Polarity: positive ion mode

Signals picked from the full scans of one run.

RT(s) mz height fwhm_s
248 421.997 6.2e1 4
249 231.970 2.0e2 3
249 105.035 1.7e2 3
249 325.043 1.0e2 5
249 265.940 7.1e1 4
249 340.991 6.8e1 4
249 545.987 7.5e1 3
251 235.959 6.7e1 3
251 236.280 6.4e1 4
252 236.587 7.9e1 3
252 623.104 1.8e2 3
252 697.078 1.4e2 3
252 489.023 1.1e2 4
252 977.144 1.1e2 3
252 1246.227 8.9e1 3
252 699.065 6.8e1 4
253 702.153 1.3e2 4
253 705.109 1.3e2 2
253 617.138 1.1e2 3
253 377.045 9.2e1 4
253 487.086 8.0e1 3
253 417.060 8.0e1 3
253 382.975 7.2e1 4
253 811.136 6.9e1 3
253 287.048 6.2e1 4
253 340.150 1.6e2 3
253 381.038 1.6e2 4
253 345.107 1.4e2 4
253 231.044 1.3e2 4
253 127.036 1.1e2 3
253 418.045 1.1e2 3
253 361.077 9.1e1 3
253 376.032 6.6e1 4
253 190.022 5.4e1 4
255 177.050 5.9e1 28
256 251.083 6.6e1 3
257 443.288 1.4e2 3
258 527.161 7.2e1 4
259 741.206 1.2e2 3
259 182.959 6.6e1 33
259 207.133 7.3e1 2
261 149.929 6.6e1 28
262 186.965 1.2e2 14
263 139.985 7.8e1 51
263 147.931 7.2e1 29
264 160.040 2.0e2 3
264 206.075 1.7e2 4
264 233.087 1.1e2 4
264 223.103 9.8e1 3
264 333.080 6.8e1 4
265 223.100 1.1e2 5
267 140.948 9.0e1 12
268 186.976 7.1e1 5
268 160.072 5.7e1 3
269 741.204 7.4e1 3
269 225.142 1.5e2 3
269 140.991 9.7e1 34
269 440.101 7.6e1 3
269 186.950 6.2e1 4
270 189.122 8.2e1 3
270 154.964 7.9e1 59
272 959.248 1.8e2 4
272 694.113 1.8e2 3
272 1211.223 1.3e2 4
272 342.201 1.2e2 3
272 163.130 9.9e1 4
272 1066.176 7.1e1 3
272 922.138 7.1e1 4
272 534.043 6.6e1 3
272 680.096 6.4e1 4
272 715.105 5.4e1 3
273 717.128 2.2e2 3
273 528.048 2.0e2 4
273 287.047 1.8e2 4
273 674.096 1.8e2 4
273 579.733 1.6e2 2
273 632.071 1.5e2 4
273 363.133 1.5e2 3
273 601.142 1.4e2 4
273 1794.385 1.1e2 2
273 1210.232 1.0e2 3
273 1179.290 1.0e2 2
273 923.122 9.7e1 4
273 707.039 8.8e1 3
273 725.214 8.7e1 2
273 696.109 8.4e1 4
273 580.885 7.3e1 3
273 695.125 7.0e1 4
273 1071.163 6.1e1 3
273 646.083 5.8e1 4
273 1285.189 5.7e1 2
273 635.077 9.4e1 4
273 617.114 7.6e1 4
274 140.951 9.4e1 11
276 503.181 2.1e2 3
276 520.180 9.2e1 3
276 147.934 5.9e1 8
276 341.130 5.6e1 3
276 358.134 5.5e1 2
277 138.976 1.1e2 88
